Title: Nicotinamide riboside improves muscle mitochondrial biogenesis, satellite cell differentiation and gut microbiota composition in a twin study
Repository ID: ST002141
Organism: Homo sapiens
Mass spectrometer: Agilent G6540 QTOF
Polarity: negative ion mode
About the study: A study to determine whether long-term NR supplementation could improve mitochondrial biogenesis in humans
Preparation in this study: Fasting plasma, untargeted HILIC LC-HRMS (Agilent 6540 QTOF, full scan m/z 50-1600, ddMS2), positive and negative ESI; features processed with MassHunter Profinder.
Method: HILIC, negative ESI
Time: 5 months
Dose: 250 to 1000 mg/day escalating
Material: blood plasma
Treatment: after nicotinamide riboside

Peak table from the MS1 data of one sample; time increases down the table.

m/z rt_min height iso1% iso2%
1474.335 3.19 9.4e2 - -
314.990 3.19 8.3e2 - -
1136.494 3.20 9.7e2 77 -
1220.456 3.20 8.5e2 98 -
120.928 3.25 1.2e3 - -
308.999 3.27 9.4e2 - -
548.992 3.27 8.5e2 - -
420.993 3.27 8.2e2 - -
388.987 3.27 8.1e2 - -
1008.073 3.28 9.6e2 - -
334.996 3.28 9.0e2 - -
472.997 3.28 8.4e2 - -
1000.084 3.28 8.0e2 - -
704.356 3.29 9.2e2 - -
189.039 3.29 8.8e2 - -
556.491 3.30 8.9e2 - -
524.994 3.37 1.2e3 - -
484.556 3.37 9.9e2 - -
330.700 3.37 8.9e2 - -
708.349 3.37 8.1e2 - -
446.998 3.38 1.2e3 - -
550.999 3.38 1.2e3 - -
380.992 3.38 1.1e3 - -
590.999 3.38 1.1e3 - -
432.999 3.38 1.0e3 - -
632.421 3.38 1.0e3 - -
160.842 3.38 9.6e2 - -
581.001 3.38 9.4e2 - -
677.013 3.38 8.9e2 - -
572.998 3.38 8.8e2 - -
290.991 3.38 8.6e2 - -
819.010 3.38 8.4e2 - -
589.003 3.38 8.4e2 - -
455.004 3.39 1.2e3 - -
466.999 3.39 1.2e3 - -
604.999 3.39 1.2e3 - -
697.002 3.39 1.2e3 - -
422.994 3.39 1.2e3 - -
452.999 3.39 1.1e3 - -
1008.072 3.39 1.1e3 - -
458.995 3.39 1.1e3 - -
634.998 3.39 1.1e3 - -
476.995 3.39 1.0e3 - -
644.998 3.39 1.0e3 - -
751.010 3.39 1.0e3 - -
482.560 3.39 9.9e2 - -
112.896 3.39 9.7e2 - -
578.998 3.39 9.6e2 - -
747.001 3.39 9.5e2 - -
654.999 3.39 9.0e2 - -
208.934 3.39 8.7e2 - -
317.003 3.39 8.6e2 - -
781.003 3.39 8.6e2 - -
462.991 3.39 8.4e2 - -
685.003 3.39 8.1e2 - -
667.002 3.39 8.0e2 - -
505.000 3.40 1.2e3 - -
510.999 3.40 1.2e3 - -
549.002 3.40 1.2e3 - -
516.997 3.40 1.2e3 - -
515.002 3.40 1.1e3 - -
602.998 3.40 1.1e3 - -
344.991 3.40 1.1e3 - -
496.992 3.40 1.0e3 - -
513.000 3.40 1.0e3 - -
657.001 3.40 9.7e2 - -
560.996 3.40 9.5e2 - -
480.562 3.40 9.3e2 - -
778.999 3.40 9.0e2 - -
618.999 3.40 8.9e2 - -
506.990 3.40 8.8e2 - -
675.002 3.40 8.7e2 - -
956.992 3.40 8.1e2 - -
424.993 3.41 1.3e3 - -
473.003 3.41 1.2e3 - -
300.994 3.41 1.2e3 - -
474.996 3.41 1.2e3 - -
318.988 3.41 1.2e3 - -
396.994 3.41 1.1e3 - -
356.996 3.41 1.1e3 - -
481.000 3.41 1.1e3 - -
588.994 3.41 1.1e3 - -
470.998 3.41 1.1e3 - -
677.001 3.41 1.0e3 - -
292.989 3.41 9.6e2 - -
769.001 3.41 9.4e2 - -
895.008 3.41 8.8e2 - -
519.003 3.41 8.3e2 - -
783.007 3.41 8.1e2 - -
782.285 3.41 8.1e2 - -
415.000 3.42 1.2e3 - -
456.994 3.42 1.2e3 - -
597.004 3.42 1.2e3 - -
599.000 3.42 1.1e3 - -
364.994 3.42 1.1e3 - -
508.997 3.42 1.1e3 - -
454.997 3.42 1.0e3 - -
679.005 3.42 1.0e3 - -
285.000 3.42 1.0e3 - -
438.996 3.42 1.0e3 - -
619.012 3.42 1.0e3 - -
308.996 3.42 9.9e2 - -
555.003 3.42 9.7e2 - -
478.995 3.42 9.3e2 - -
757.000 3.42 8.8e2 - -
707.004 3.42 8.4e2 - -
739.005 3.42 8.4e2 - -
733.002 3.42 8.2e2 - -
615.000 3.42 8.1e2 - -
835.008 3.42 7.9e2 - -
352.990 3.43 1.3e3 - -
498.998 3.43 1.2e3 - -
458.990 3.43 1.2e3 - -
530.998 3.43 1.2e3 - -
436.992 3.43 1.1e3 - -
520.994 3.43 1.1e3 - -
354.988 3.43 1.0e3 - -
694.996 3.43 9.2e2 - -
646.999 3.43 9.1e2 - -
492.996 3.43 9.0e2 - -
509.003 3.43 8.9e2 - -
1037.009 3.43 8.3e2 - -
731.001 3.43 8.3e2 - -
378.999 3.44 1.1e3 - -
601.001 3.44 1.1e3 - -
566.996 3.44 1.1e3 - -
504.995 3.44 1.0e3 - -
706.353 3.44 9.9e2 - -
664.996 3.44 9.8e2 - -
592.997 3.44 9.7e2 - -
663.001 3.44 9.6e2 - -
542.999 3.44 9.4e2 - -
226.996 3.44 9.3e2 - -
304.993 3.44 8.9e2 - -
484.995 3.44 8.8e2 - -
628.998 3.44 8.6e2 - -
526.997 3.44 8.6e2 - -
865.003 3.44 8.4e2 - -
777.007 3.44 8.4e2 - -
228.992 3.44 8.1e2 - -
368.992 3.45 1.2e3 - -
631.001 3.45 1.2e3 - -
632.996 3.45 1.2e3 - -
487.000 3.45 1.0e3 - -
717.000 3.45 1.0e3 - -
284.997 3.45 1.0e3 - -
967.011 3.45 9.9e2 - -
704.995 3.45 9.4e2 - -
370.997 3.45 9.3e2 - -
316.988 3.45 9.1e2 - -
666.998 3.45 8.8e2 - -
223.000 3.45 8.5e2 - -
518.991 3.46 1.2e3 - -
444.995 3.46 1.1e3 - -
296.999 3.46 1.1e3 - -
630.423 3.46 1.0e3 - -
661.000 3.46 1.0e3 - -
637.004 3.46 9.7e2 - -
544.999 3.46 9.7e2 - -
252.992 3.46 9.6e2 - -
709.003 3.46 8.5e2 - -
286.987 3.46 8.2e2 - -
256.990 3.46 8.0e2 - -
390.999 3.47 1.2e3 - -
639.002 3.47 1.0e3 - -
723.010 3.47 1.0e3 - -
713.001 3.47 9.8e2 - -
600.993 3.47 9.8e2 - -
306.997 3.47 9.4e2 - -
670.998 3.47 9.2e2 - -
405.000 3.47 8.8e2 - -
745.001 3.47 8.7e2 - -
547.001 3.47 8.6e2 - -
753.004 3.47 8.5e2 - -
240.991 3.47 8.4e2 - -
809.007 3.47 8.3e2 - -
410.999 3.48 1.1e3 - -
392.990 3.48 1.1e3 - -
416.996 3.48 9.9e2 - -
727.005 3.48 9.7e2 - -
669.002 3.48 9.2e2 - -
741.000 3.48 8.6e2 - -
766.999 3.48 8.6e2 - -
658.998 3.48 8.2e2 - -
480.993 3.48 8.2e2 - -
640.993 3.48 8.1e2 - -
388.996 3.49 1.0e3 - -
763.007 3.49 9.2e2 - -
683.000 3.49 8.9e2 - -
691.000 3.49 8.7e2 - -
428.996 3.50 1.1e3 - -
402.993 3.50 1.0e3 - -
625.001 3.50 9.5e2 - -
298.995 3.50 9.4e2 - -
571.001 3.50 9.2e2 - -
706.997 3.50 8.9e2 - -
793.001 3.50 8.5e2 - -
751.002 3.50 8.3e2 - -
629.005 3.50 8.2e2 - -
294.986 3.51 1.2e3 - -
